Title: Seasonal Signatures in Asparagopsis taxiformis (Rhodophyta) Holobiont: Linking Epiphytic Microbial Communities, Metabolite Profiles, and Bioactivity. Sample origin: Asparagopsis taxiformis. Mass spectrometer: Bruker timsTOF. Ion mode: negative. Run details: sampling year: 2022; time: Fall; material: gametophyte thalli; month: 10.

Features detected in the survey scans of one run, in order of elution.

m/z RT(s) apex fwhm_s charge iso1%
889.4088 652 2.8e3 11 - -
705.6755 652 2.7e3 17 3 84
611.4542 652 2.7e3 9 - -
705.8773 652 2.6e3 15 - -
661.5797 652 2.5e3 11 - -
705.9138 652 2.5e3 13 - -
425.1857 652 2.5e3 45 - -
760.6196 652 2.2e3 75 - -
531.3733 652 2.2e3 82 - -
864.5220 652 2.2e3 17 - -
768.6723 652 2.2e3 22 - -
700.6098 652 2.2e3 17 - -
569.2833 652 2.1e3 46 - -
706.1799 652 2.1e3 7 - -
704.1634 652 2.1e3 15 - -
747.5432 652 2.0e3 26 - -
779.5735 652 2.0e3 35 - -
718.8053 654 5.7e3 13 - -
549.3840 654 5.5e3 72 1 52
723.4548 654 5.2e3 76 1 65
719.7591 654 5.2e3 11 - -
719.9224 654 5.1e3 13 1 42
763.5137 654 4.8e3 13 1 53
561.4383 654 4.6e3 55 1 52
819.5667 654 4.5e3 11 - -
708.6510 654 4.1e3 19 1 48
525.3108 654 4.0e3 65 - -
855.5426 654 3.9e3 7 - -
611.3843 654 3.9e3 27 1 50
738.2209 654 3.7e3 11 - -
704.7006 654 3.7e3 17 3 99
704.9367 654 3.5e3 17 - -
719.4506 654 3.5e3 22 3 149
704.6753 654 3.5e3 13 - -
705.1488 654 3.4e3 13 3 96
704.8650 654 3.3e3 13 3 88
704.7454 654 3.3e3 15 - -
654.6048 654 3.3e3 22 1 56
720.1993 654 3.2e3 13 - -
704.9037 654 3.2e3 15 - -
705.6580 654 3.1e3 11 - -
704.6627 654 3.1e3 11 - -
765.5557 654 3.0e3 22 1 63
705.7806 654 2.9e3 11 3 69
705.7419 654 2.9e3 11 - -
481.3029 654 2.9e3 103 - -
881.5424 654 2.8e3 15 - -
705.9597 654 2.8e3 11 - -
510.2632 654 2.8e3 51 - -
705.7088 654 2.7e3 19 - -
773.6337 654 2.7e3 41 1 74
311.1176 654 2.7e3 74 - -
669.6051 654 2.7e3 29 - -
895.5552 654 2.7e3 18 - -
833.6775 654 2.6e3 85 - -
727.5379 654 2.4e3 7 - -
657.3355 654 2.4e3 38 - -
755.4260 654 2.3e3 24 - -
103.0038 654 2.3e3 21 - -
343.2678 654 2.3e3 82 - -
195.9061 654 2.2e3 16 - -
749.5426 654 2.2e3 37 - -
199.1706 654 2.1e3 76 - -
720.3939 654 2.1e3 11 - -
691.5200 654 2.1e3 51 - -
671.2970 654 1.8e3 33 - -
899.4762 656 6.0e3 11 1 49
293.1764 656 5.6e3 182 - -
1119.7139 656 4.6e3 8 - -
761.5761 656 4.5e3 58 1 67
515.2815 656 3.9e3 32 - -
485.2717 656 3.8e3 65 - -
357.3197 656 3.8e3 38 - -
845.6374 656 3.7e3 29 1 63
759.5195 656 3.7e3 9 - -
705.5136 656 3.1e3 15 2 73
709.4900 656 3.0e3 27 - -
443.1418 656 2.9e3 57 - -
647.3067 656 2.7e3 32 - -
704.8463 656 2.7e3 15 - -
585.3607 656 2.7e3 71 - -
127.0015 656 2.6e3 59 - -
754.6564 656 2.4e3 24 - -
174.0772 656 2.3e3 29 - -
744.6294 656 2.3e3 32 - -
625.4006 656 2.3e3 34 - -
487.2687 656 2.2e3 67 - -
670.6059 656 2.1e3 22 - -
555.3099 656 2.1e3 92 - -
237.0990 656 2.0e3 80 - -
665.5367 656 2.0e3 30 - -
719.3952 656 1.8e3 13 - -
537.3949 658 4.5e3 38 1 47
539.3269 658 4.4e3 41 - -
710.2654 658 4.0e3 17 - -
141.0171 658 3.6e3 53 - -
299.0450 658 3.6e3 79 - -
452.0180 658 3.3e3 8 - -
755.5286 658 2.9e3 25 - -
759.6179 658 2.7e3 71 - -
714.3405 658 2.3e3 11 - -
553.3125 658 2.3e3 89 - -
511.2602 658 2.0e3 20 - -
1191.7717 658 1.9e3 8 - -
733.4357 658 1.8e3 12 - -
307.1959 660 5.5e3 81 - -
683.3370 660 2.6e3 7 - -
383.1750 660 2.5e3 65 - -
722.4238 660 1.9e3 10 - -
598.5417 662 5.1e3 17 1 40
221.0674 662 5.1e3 59 - -
187.8770 662 2.1e3 20 - -
732.4436 662 1.4e3 13 - -
549.4225 662 1.3e3 18 - -
288.7790 663 4.4e3 41 - -
425.3632 663 2.0e3 18 - -
253.0938 663 1.7e3 13 - -
232.9254 663 1.5e3 17 - -
182.9889 665 4.3e3 220 - -
114.9493 665 3.4e3 38 - -
983.4139 665 3.2e3 11 - -
634.5190 665 2.3e3 12 - -
392.3100 665 1.3e3 14 - -
242.7903 666 4.4e3 6 - -
997.4306 666 4.1e3 11 1 58
240.7928 666 3.4e3 6 - -
727.5924 666 2.6e3 8 - -
973.3865 666 2.5e3 9 1 57
198.8401 666 1.7e3 11 - -
433.2628 666 1.6e3 14 - -
591.4303 666 1.6e3 22 - -
798.5553 666 1.6e3 14 - -
126.9218 666 1.4e3 9 - -
832.6781 668 5.0e3 90 - -
935.4504 668 1.3e3 7 - -
564.3449 670 5.5e3 6 - -
101.9338 670 4.3e3 63 - -
320.9988 670 3.9e3 14 - -
759.5104 670 3.9e3 19 1 65
302.9877 670 3.3e3 11 - -
244.8284 670 1.9e3 33 - -
144.9649 670 1.8e3 30 - -
254.9870 670 1.6e3 10 - -
343.0202 671 2.3e3 5 - -
196.8430 671 2.1e3 19 - -
959.4953 671 2.0e3 16 - -
665.4895 671 1.8e3 26 - -
313.0786 671 1.7e3 6 - -
332.2893 671 1.6e3 18 - -
134.8656 671 1.3e3 14 - -
239.0938 672 1.7e3 14 - -
277.1827 672 1.1e3 14 - -
180.8425 675 1.2e3 12 - -
214.8599 676 1.9e3 38 - -
451.4528 676 1.4e3 21 - -
326.2705 677 3.2e3 13 - -
332.2945 677 2.2e3 12 - -
973.5117 677 1.7e3 15 - -
949.4660 677 1.4e3 8 - -
476.2765 679 5.4e3 10 1 32
496.2823 679 4.5e3 11 1 36
556.3019 679 3.5e3 10 - -
391.0216 679 3.1e3 12 - -
536.2949 679 2.1e3 9 - -
305.0032 679 1.8e3 7 - -
405.0374 680 3.5e3 10 - -
298.2401 681 1.8e3 4 - -
178.8448 681 1.1e3 9 - -
483.3248 686 3.7e3 6 - -
445.3692 686 3.1e3 6 - -
505.3898 686 2.7e3 6 - -
491.3748 686 2.4e3 5 - -
997.4316 688 1.5e3 12 - -
674.2888 688 1.5e3 8 - -
423.4217 688 1.3e3 16 - -
328.2857 690 1.7e3 4 - -
199.8975 692 2.5e3 35 - -
234.9210 692 1.6e3 14 - -
316.7798 694 1.9e3 30 - -
378.8522 694 1.9e3 14 - -
239.9121 694 1.4e3 14 - -
237.9162 695 1.7e3 20 - -
376.8565 695 1.4e3 6 - -
318.8856 698 4.3e3 15 - -
240.9086 698 3.7e3 20 - -
416.8152 699 4.5e3 17 - -
176.9496 699 3.0e3 23 - -
438.8178 699 2.6e3 15 - -
298.8792 699 2.0e3 13 - -
174.9541 699 1.6e3 9 - -
156.9434 699 1.6e3 17 - -
119.9246 701 4.2e3 13 - -
360.8401 701 3.5e3 13 - -
100.9679 701 3.0e3 20 - -
202.8911 701 2.7e3 16 - -
300.8757 701 1.8e3 10 - -
382.8429 701 1.7e3 7 - -
500.7797 701 1.4e3 5 - -
114.9494 701 1.2e3 9 - -
180.9409 702 5.1e3 15 - -
